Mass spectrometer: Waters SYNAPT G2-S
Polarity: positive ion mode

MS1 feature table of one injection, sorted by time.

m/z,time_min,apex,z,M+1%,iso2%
223.073,4.66,3.5e3,-,-,-
507.080,4.66,3.3e3,-,-,-
292.038,4.66,3.2e3,-,-,-
422.065,4.66,2.8e3,-,-,-
115.039,4.66,2.6e3,-,-,-
138.033,4.66,2.3e3,-,-,-
233.153,4.66,2.2e3,-,-,-
217.044,4.66,2.0e3,-,-,-
147.038,4.66,1.8e3,-,-,-
545.182,4.66,1.5e3,-,-,-
285.183,4.66,1.5e3,-,-,-
335.091,4.66,1.5e3,-,-,-
458.111,4.66,1.0e3,-,-,-
126.948,4.66,3.7e2,-,-,-
175.112,4.72,4.7e3,-,-,-
235.133,4.72,4.5e3,-,-,-
387.160,4.72,1.7e3,-,-,-
782.294,4.72,8.4e2,-,-,-
330.055,4.72,3.7e2,-,-,-
243.099,4.80,3.9e3,-,-,-
279.121,4.80,1.8e3,-,-,-
168.044,4.80,3.2e2,-,-,-
157.101,4.86,3.8e3,-,-,-
140.068,4.86,1.7e3,-,-,-
479.116,4.86,1.6e3,-,-,-
453.208,4.86,1.3e3,-,-,-
144.992,4.86,8.5e2,-,-,-
391.071,4.86,5.1e2,-,-,-
189.092,4.92,3.6e3,-,-,-
117.935,4.92,7.9e2,-,-,-
402.039,4.92,4.7e2,-,-,-
181.933,4.92,4.1e2,-,-,-
437.133,5.00,1.5e3,-,-,-
303.195,5.00,1.2e3,-,-,-
471.182,5.00,6.3e2,-,-,-
287.099,5.00,6.1e2,-,-,-
378.122,5.00,5.3e2,-,-,-
356.034,5.00,3.5e2,-,-,-
193.120,5.06,4.0e3,-,-,-
141.959,5.06,1.1e3,-,-,-
